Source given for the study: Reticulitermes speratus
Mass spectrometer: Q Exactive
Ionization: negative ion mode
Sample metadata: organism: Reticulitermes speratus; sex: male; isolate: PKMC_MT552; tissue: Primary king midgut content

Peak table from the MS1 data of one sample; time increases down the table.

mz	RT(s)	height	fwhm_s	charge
612.520	2094	2.5e4	8	-
599.499	2094	1.6e4	18	-
976.524	2096	4.4e4	10	-
701.560	2096	3.9e4	23	1
572.481	2096	3.9e4	11	-
293.176	2096	2.2e4	35	-
1050.527	2096	2.1e4	10	-
690.507	2096	2.0e4	15	-
861.391	2096	1.7e4	78	-
882.554	2098	4.4e4	10	1
944.568	2098	4.2e4	9	1
998.512	2098	3.7e4	10	-
975.523	2098	3.5e4	9	-
1021.518	2098	3.4e4	10	1
1028.534	2098	3.3e4	12	1
756.554	2098	3.3e4	12	-
978.523	2098	2.6e4	15	-
309.857	2098	2.4e4	15	-
504.079	2098	2.4e4	21	-
770.569	2098	2.3e4	12	-
295.043	2098	1.6e4	50	-
249.149	2098	1.6e4	37	-
237.907	2098	1.5e4	26	-
239.129	2098	1.4e4	35	-
660.709	2101	2.7e4	46	-
252.996	2101	2.1e4	52	-
363.876	2101	1.7e4	31	-
632.502	2103	2.7e4	8	-
724.528	2105	3.2e4	10	-
750.545	2105	2.0e4	10	-
792.576	2107	3.5e4	14	-
608.811	2107	1.9e4	20	-
434.893	2107	1.5e4	15	-
259.934	2109	1.5e4	25	-
801.489	2111	2.9e4	13	-
584.525	2111	1.8e4	8	-
854.592	2111	1.5e4	16	-
868.616	2113	4.0e4	19	1
846.482	2113	3.0e4	10	-
283.929	2113	1.6e4	43	-
463.897	2113	1.6e4	18	-
786.565	2115	3.1e4	8	-
868.472	2115	2.4e4	10	-
236.929	2115	2.0e4	25	-
501.858	2115	1.7e4	15	-
261.851	2115	1.5e4	25	-
428.839	2115	1.5e4	16	-
265.148	2115	1.5e4	27	-
416.883	2119	1.9e4	16	-
789.613	2119	1.7e4	12	-
425.841	2119	1.5e4	18	-
294.885	2121	2.3e4	29	-
400.837	2121	1.7e4	14	-
902.553	2123	3.5e4	8	-
673.564	2123	2.1e4	12	-
253.919	2128	2.3e4	15	-
698.910	2128	2.2e4	17	-
437.990	2128	1.6e4	62	-
258.959	2130	2.5e4	25	-
257.960	2130	2.4e4	19	-
596.525	2132	4.4e4	22	-
856.520	2132	4.3e4	11	-
904.515	2132	3.8e4	15	-
396.991	2132	3.7e4	281	-
265.851	2132	3.2e4	27	-
1017.427	2132	2.8e4	15	-
242.176	2132	2.5e4	110	-
320.953	2132	2.1e4	101	-
496.157	2132	1.6e4	25	-
304.958	2132	1.4e4	152	-
962.474	2134	4.4e4	14	-
978.448	2134	4.2e4	14	-
1001.454	2134	4.2e4	14	-
584.526	2134	3.4e4	13	-
884.459	2134	3.4e4	21	-
1024.446	2134	2.2e4	15	-
271.921	2134	2.1e4	17	-
222.984	2134	1.5e4	62	-
660.709	2137	4.2e4	8	-
469.781	2137	4.2e4	17	-
557.833	2137	2.7e4	11	-
500.784	2137	2.4e4	13	-
504.802	2138	2.3e4	45	-
868.616	2140	3.3e4	17	-
359.870	2140	1.6e4	98	-
555.799	2143	2.0e4	24	-
386.861	2143	1.5e4	20	-
698.911	2145	1.6e4	18	-
459.839	2147	2.3e4	65	-
586.821	2147	1.6e4	63	-
332.861	2147	1.5e4	18	-
517.833	2149	3.4e4	350	-
886.576	2149	3.2e4	10	-
673.565	2149	2.6e4	17	1
232.931	2149	2.1e4	16	-
539.266	2149	1.9e4	22	-
902.553	2149	1.8e4	13	-
731.572	2149	1.8e4	31	-
267.848	2149	1.7e4	45	-
468.823	2149	1.5e4	30	-
701.561	2149	1.5e4	14	-
379.936	2151	4.1e4	234	-
685.565	2151	3.9e4	36	-
798.527	2151	3.0e4	10	-
425.400	2151	2.0e4	10	-
317.830	2151	1.6e4	15	-
585.820	2151	1.6e4	188	-
814.500	2151	1.5e4	12	-
341.880	2153	2.1e4	77	-
264.874	2153	1.5e4	35	-
768.554	2155	2.4e4	13	-
712.528	2155	1.9e4	14	-
706.490	2155	1.6e4	16	-
516.817	2159	1.6e4	13	-
580.530	2160	2.0e4	9	-
414.860	2160	1.8e4	28	-
667.515	2160	1.7e4	18	-
446.834	2160	1.7e4	57	-
369.870	2160	1.6e4	31	-
518.832	2162	1.8e4	42	-
643.526	2162	1.7e4	8	-
495.844	2166	1.7e4	22	-
401.882	2166	1.5e4	47	-
572.789	2166	1.5e4	39	-
592.837	2168	2.0e4	71	-
502.859	2168	1.7e4	61	-
424.818	2172	2.0e4	43	-
807.596	2172	1.9e4	8	-
358.921	2172	1.5e4	95	-
377.845	2172	1.5e4	63	-
798.527	2176	2.6e4	13	-
542.822	2176	1.6e4	77	-
814.501	2177	2.3e4	11	-
487.811	2177	2.1e4	97	-
375.844	2177	1.9e4	36	-
608.526	2179	3.8e4	12	1
262.912	2179	1.6e4	61	-
454.893	2179	1.5e4	20	-
521.810	2181	1.9e4	37	-
474.835	2184	2.2e4	42	-
523.850	2184	1.7e4	115	-
448.831	2184	1.6e4	71	-
492.856	2184	1.5e4	52	-
386.861	2184	1.5e4	41	-
581.373	2184	1.4e4	13	-
756.555	2186	4.4e4	14	1
697.565	2186	2.3e4	18	-
716.579	2186	2.2e4	28	-
601.795	2186	1.7e4	87	-
556.798	2186	1.7e4	17	-
324.943	2188	2.0e4	73	-
614.828	2188	1.6e4	91	-
393.893	2190	2.0e4	79	-
446.905	2190	1.9e4	100	-
439.888	2190	1.7e4	65	-
489.828	2190	1.6e4	95	-
400.909	2192	1.8e4	56	-
702.542	2192	1.6e4	35	-
520.776	2192	1.5e4	55	-
806.591	2194	4.1e4	15	1
766.585	2195	3.0e4	9	-
803.628	2197	2.2e4	16	-
309.861	2197	1.9e4	35	-
640.552	2199	3.4e4	18	1
816.613	2199	2.5e4	12	-
396.890	2199	1.8e4	67	-
438.918	2199	1.7e4	67	-
501.858	2201	1.8e4	293	-
480.851	2205	1.8e4	65	-
272.967	2205	1.6e4	45	-
962.564	2207	3.4e4	14	1
849.597	2207	2.4e4	12	-
984.556	2207	2.3e4	22	1
782.570	2207	1.8e4	8	-
539.824	2209	2.6e4	158	-
968.581	2209	1.9e4	14	-
277.877	2209	1.5e4	91	-
810.505	2213	4.2e4	10	-
856.502	2213	1.9e4	10	-
253.960	2213	1.8e4	33	-
300.005	2213	1.6e4	21	-
820.548	2217	2.5e4	8	-
266.968	2217	1.6e4	124	-
462.031	2217	1.5e4	43	-
439.415	2217	1.4e4	8	-
452.849	2220	1.6e4	29	-
243.880	2222	1.6e4	31	-
718.538	2222	1.5e4	10	-
468.823	2224	1.6e4	49	-
611.545	2226	3.9e4	20	-
714.544	2226	3.6e4	24	-
600.512	2226	3.3e4	12	-
608.811	2226	2.4e4	270	-
273.893	2228	1.7e4	91	-
438.918	2228	1.6e4	18	-
340.907	2228	1.5e4	44	-
327.877	2230	1.7e4	50	-
315.050	2232	1.7e4	51	-
942.499	2234	3.6e4	10	-
958.474	2234	3.6e4	8	-
889.483	2234	3.3e4	10	-
818.487	2234	3.0e4	10	-
842.522	2234	2.8e4	8	-
802.514	2234	2.7e4	10	-
241.946	2236	2.1e4	41	-
448.831	2236	2.0e4	41	-
505.802	2236	1.5e4	55	-
492.806	2238	1.4e4	35	-
304.939	2240	1.5e4	89	-
735.579	2240	1.5e4	10	-
770.571	2242	3.4e4	10	-
353.856	2242	1.4e4	16	-
312.913	2244	1.6e4	158	-
270.891	2244	1.5e4	312	-
589.797	2246	1.5e4	12	-
452.850	2248	1.9e4	19	-
437.847	2250	2.3e4	37	-
411.882	2250	1.5e4	126	-
442.882	2252	1.5e4	55	-
536.810	2254	1.6e4	59	-
306.919	2254	1.5e4	26	-
308.961	2254	1.5e4	51	-
518.833	2254	1.5e4	22	-
348.940	2256	2.3e4	63	-
612.557	2259	2.1e4	16	-
428.838	2261	2.3e4	39	-
445.833	2264	1.5e4	21	-
790.584	2264	1.5e4	10	-
626.548	2266	3.4e4	11	1
624.557	2266	2.7e4	18	-
770.570	2268	3.8e4	13	1
308.907	2270	1.9e4	14	-
447.923	2270	1.7e4	91	-
391.852	2272	3.1e4	662	-
792.601	2274	2.1e4	14	-
832.632	2274	1.9e4	10	-
495.844	2275	1.5e4	71	-
356.921	2277	2.3e4	122	-
294.885	2280	2.9e4	505	-
508.874	2280	2.5e4	61	-
309.861	2280	1.8e4	30	-
316.948	2282	2.3e4	58	-
400.909	2282	1.6e4	93	-
424.869	2282	1.6e4	31	-
370.931	2284	2.3e4	21	-
794.615	2286	2.9e4	11	1
520.777	2286	1.5e4	156	-
305.917	2288	2.4e4	47	-
307.890	2288	1.4e4	110	-
758.570	2290	3.3e4	17	1
636.557	2291	3.9e4	11	-
614.828	2291	1.6e4	142	-
812.521	2293	4.2e4	15	1
408.895	2293	1.5e4	41	-
307.856	2295	3.2e4	10	-
533.807	2295	2.4e4	45	-
359.870	2295	1.9e4	11	-
446.833	2295	1.8e4	15	-
354.957	2295	1.7e4	125	-
310.857	2295	1.6e4	25	-
317.830	2297	1.7e4	21	-
430.861	2301	1.4e4	32	-
368.889	2301	1.4e4	86	-
316.876	2303	2.6e4	16	-
467.446	2303	1.5e4	10	-
547.154	2303	1.4e4	166	-
480.852	2307	1.7e4	217	-
496.826	2309	1.9e4	47	-
402.834	2309	1.6e4	86	-
865.645	2311	1.6e4	14	-
306.919	2311	1.4e4	54	-
249.067	2313	3.3e4	228	-
624.785	2315	2.0e4	11	-
638.573	2317	3.0e4	14	-
839.621	2319	2.0e4	8	-
542.823	2321	1.9e4	75	-
502.858	2321	1.6e4	110	-
630.802	2321	1.6e4	104	-
754.576	2323	2.9e4	12	-
295.043	2325	1.6e4	60	-
446.834	2325	1.5e4	69	-
536.810	2325	1.5e4	55	-
328.903	2329	2.6e4	45	-
302.944	2329	1.9e4	105	-
780.591	2329	1.8e4	8	-
726.626	2331	2.5e4	12	-
257.993	2331	1.6e4	183	-
462.880	2332	4.5e4	510	-
557.833	2332	3.9e4	16	-
487.811	2332	1.9e4	73	-
808.632	2332	1.7e4	8	-
708.547	2335	2.4e4	8	-
628.545	2335	1.5e4	8	-
317.880	2337	1.6e4	30	-
226.966	2339	1.8e4	164	-
763.608	2342	4.1e4	10	1
772.586	2342	3.8e4	12	1
558.798	2348	1.6e4	14	-
458.861	2350	2.1e4	29	-
789.625	2352	4.5e4	11	1
238.931	2356	1.5e4	12	-
540.823	2357	3.2e4	381	-
296.882	2362	3.2e4	634	-
343.894	2370	1.7e4	71	-
682.599	2370	1.5e4	9	-
586.820	2370	1.4e4	112	-
307.856	2372	2.8e4	18	-
640.588	2372	2.1e4	10	-
346.873	2373	1.5e4	39	-
654.579	2378	2.9e4	11	-
627.560	2378	2.9e4	8	1
710.631	2378	1.9e4	12	-
740.641	2380	1.7e4	9	-
562.814	2382	2.6e4	437	-
530.866	2392	2.1e4	257	-
556.797	2392	1.5e4	129	-
714.627	2393	3.1e4	14	-
532.925	2393	1.4e4	187	-
601.795	2400	1.6e4	281	-
494.827	2406	3.8e4	431	-
865.655	2406	2.0e4	10	-
838.636	2408	1.4e4	7	-
500.784	2411	3.9e4	9	-
837.647	2411	2.5e4	16	-
758.607	2411	1.8e4	7	-
496.826	2411	1.6e4	15	-
368.889	2415	1.5e4	173	-
438.918	2421	1.8e4	32	-
794.608	2423	2.3e4	14	-
754.656	2425	3.6e4	10	-
475.812	2425	2.4e4	33	-
254.906	2425	2.0e4	103	-
332.850	2425	1.5e4	94	-
711.560	2427	1.6e4	10	-
755.661	2430	1.7e4	12	-
425.842	2433	2.2e4	315	-
307.856	2434	2.4e4	18	-
666.605	2439	1.9e4	13	-
327.877	2439	1.7e4	47	-
728.641	2441	4.3e4	10	-
384.863	2441	2.5e4	220	-
718.612	2441	1.7e4	8	-
273.882	2448	1.5e4	16	-
892.583	2453	3.8e4	14	-
546.840	2458	4.3e4	317	-
432.856	2458	3.6e4	437	-
893.588	2458	3.3e4	12	-
469.138	2458	3.3e4	106	-
409.868	2458	2.9e4	53	-
375.878	2458	2.9e4	19	-
484.870	2458	2.2e4	18	-
407.826	2458	2.2e4	11	-
454.892	2458	1.9e4	182	-
286.865	2458	1.9e4	25	-
578.789	2458	1.9e4	57	-
938.580	2458	1.8e4	17	-
960.569	2458	1.7e4	11	-
348.859	2458	1.7e4	24	-
433.078	2458	1.6e4	28	-
282.907	2458	1.4e4	78	-
332.922	2460	4.2e4	531	-
300.902	2460	2.1e4	68	-
556.797	2465	1.6e4	85	-
514.821	2466	1.4e4	24	-
521.809	2470	1.9e4	40	-
668.620	2470	1.5e4	12	-
738.663	2475	2.4e4	13	-
796.622	2477	3.6e4	7	1
712.645	2477	2.7e4	11	-
500.844	2477	2.1e4	30	-
443.831	2484	1.4e4	76	-
742.657	2486	2.0e4	12	-
386.861	2486	1.4e4	183	-
463.897	2487	1.5e4	127	-
646.776	2503	1.6e4	55	-
437.859	2514	1.6e4	53	-
782.688	2514	1.6e4	18	-
400.837	2516	2.5e4	220	-
358.921	2516	1.8e4	15	-
259.934	2519	2.0e4	120	-
357.854	2521	1.6e4	58	-
726.664	2523	1.8e4	11	1
756.672	2527	3.7e4	11	1
724.647	2527	1.6e4	7	-
694.636	2529	2.9e4	12	1
307.856	2547	2.4e4	10	-
536.811	2549	1.5e4	74	-
516.818	2550	2.1e4	44	-
232.914	2552	2.6e4	56	-
696.652	2557	2.0e4	10	-
740.677	2562	3.6e4	11	1
416.883	2564	3.4e4	225	-
446.834	2564	1.7e4	110	-
770.689	2571	2.6e4	11	-
738.663	2571	2.1e4	13	1
484.797	2571	1.5e4	88	-
532.792	2573	1.5e4	14	-
542.823	2575	1.6e4	36	-
270.880	2581	1.7e4	90	-
348.859	2582	4.5e4	7	-
